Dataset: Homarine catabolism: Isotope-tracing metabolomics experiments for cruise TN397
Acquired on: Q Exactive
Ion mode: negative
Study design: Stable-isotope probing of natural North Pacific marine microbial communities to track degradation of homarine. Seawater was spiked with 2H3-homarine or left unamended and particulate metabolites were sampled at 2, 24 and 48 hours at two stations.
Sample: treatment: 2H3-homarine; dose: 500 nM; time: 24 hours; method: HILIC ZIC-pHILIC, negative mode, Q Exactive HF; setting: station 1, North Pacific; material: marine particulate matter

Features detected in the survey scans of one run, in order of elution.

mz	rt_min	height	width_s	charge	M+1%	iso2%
238.870	15.81	4.4e4	13	-	-	-
237.871	15.81	4.3e4	25	-	-	-
107.037	15.84	7.6e4	8	-	-	-
234.872	15.84	5.1e4	12	-	-	-
153.030	15.84	4.9e4	17	-	-	-
240.871	15.88	4.8e4	27	-	-	-
61.027	15.92	8.2e4	13	-	-	-
61.036	15.96	1.1e5	34	-	-	-
112.003	15.96	5.2e4	12	-	-	-
215.010	15.96	3.9e4	7	-	-	-
91.039	15.97	6.2e4	59	-	-	-
80.024	15.99	4.8e4	10	-	-	-
115.005	15.99	4.6e4	15	-	-	-
214.081	16.00	7.7e4	7	-	-	-
211.074	16.00	4.9e4	6	-	-	-
162.030	16.00	4.6e4	11	-	-	-
61.998	16.02	8.2e4	12	-	-	-
176.057	16.02	5.5e4	20	-	-	-
112.051	16.02	4.8e4	6	-	-	-
199.062	16.02	4.1e4	24	-	-	-
230.105	16.03	4.9e4	34	-	-	-
118.941	16.03	4.6e4	14	-	-	-
136.891	16.03	4.4e4	27	-	-	-
99.055	16.03	4.3e4	26	-	-	-
155.046	16.03	3.9e4	9	-	-	-
111.019	16.05	2.4e5	12	-	-	-
114.019	16.05	1.7e5	85	-	-	-
149.962	16.05	4.5e4	40	-	-	-
141.066	16.05	4.5e4	21	-	-	-
218.068	16.05	4.1e4	7	-	-	-
149.054	16.06	5.2e4	8	-	-	-
66.017	16.06	5.0e4	13	-	-	-
119.035	16.06	4.7e4	11	-	-	-
158.072	16.08	7.7e4	7	-	-	-
213.088	16.08	6.1e4	8	-	-	-
180.077	16.08	4.7e4	10	-	-	-
146.046	16.08	4.5e4	9	-	-	-
164.065	16.08	4.2e4	17	-	-	-
188.094	16.09	3.8e4	14	-	-	-
96.032	16.11	4.3e4	8	-	-	-
117.091	16.13	5.5e4	33	-	-	-
176.046	16.13	5.5e4	26	-	-	-
61.001	16.16	2.9e5	8	-	-	-
80.011	16.17	4.2e4	9	-	-	-
211.074	16.17	4.0e4	11	-	-	-
200.057	16.19	5.5e4	28	-	-	-
252.921	16.19	4.1e4	12	-	-	-
61.027	16.21	8.0e4	7	-	-	-
153.041	16.21	3.9e4	8	-	-	-
117.020	16.22	1.1e5	6	-	-	-
155.036	16.22	8.1e4	25	-	-	-
149.035	16.22	4.7e4	41	-	-	-
89.980	16.22	4.4e4	7	-	-	-
232.084	16.22	4.1e4	10	-	-	-
215.010	16.22	4.0e4	11	-	-	-
137.071	16.22	4.0e4	11	-	-	-
117.045	16.24	7.5e4	26	-	-	-
227.058	16.24	4.6e4	10	-	-	-
132.039	16.24	4.5e4	33	-	-	-
91.012	16.24	4.4e4	6	-	-	-
126.019	16.24	4.1e4	17	-	-	-
61.043	16.25	4.8e4	7	-	-	-
96.019	16.25	4.8e4	51	-	-	-
210.908	16.27	5.1e4	13	-	-	-
147.056	16.28	5.6e4	28	-	-	-
185.046	16.28	4.5e4	8	-	-	-
108.032	16.28	4.5e4	13	-	-	-
61.017	16.30	4.3e5	6	-	-	-
119.024	16.30	2.1e5	34	-	-	-
111.019	16.30	1.9e5	14	-	-	-
165.078	16.30	1.0e5	4	-	-	-
204.089	16.30	6.7e4	74	-	-	-
93.028	16.30	6.0e4	26	-	-	-
135.019	16.30	5.9e4	28	-	-	-
96.044	16.30	5.6e4	35	-	-	-
177.041	16.30	5.6e4	13	-	-	-
243.100	16.30	5.2e4	7	-	-	-
237.089	16.30	4.7e4	6	-	-	-
172.051	16.30	4.6e4	74	-	-	-
168.077	16.30	4.6e4	6	-	-	-
241.085	16.30	4.2e4	10	-	-	-
93.019	16.30	3.8e4	8	-	-	-
176.057	16.31	6.2e4	8	-	-	-
123.038	16.31	4.4e4	34	-	-	-
167.057	16.31	4.4e4	10	-	-	-
188.094	16.31	4.4e4	9	-	-	-
229.084	16.31	4.1e4	11	-	-	-
176.082	16.33	5.9e4	55	-	-	-
121.059	16.36	5.0e4	24	-	-	-
155.045	16.39	5.2e4	17	-	-	-
222.930	16.39	5.1e4	11	-	-	-
61.027	16.41	1.0e5	12	-	-	-
156.942	16.41	5.7e4	123	-	-	-
61.043	16.41	4.6e4	7	-	-	-
127.014	16.41	4.4e4	34	-	-	-
237.124	16.41	4.0e4	23	-	-	-
124.051	16.42	2.7e5	7	-	-	-
103.039	16.42	4.4e4	4	-	-	-
152.917	16.44	4.7e4	11	-	-	-
61.017	16.45	4.4e5	5	-	-	-
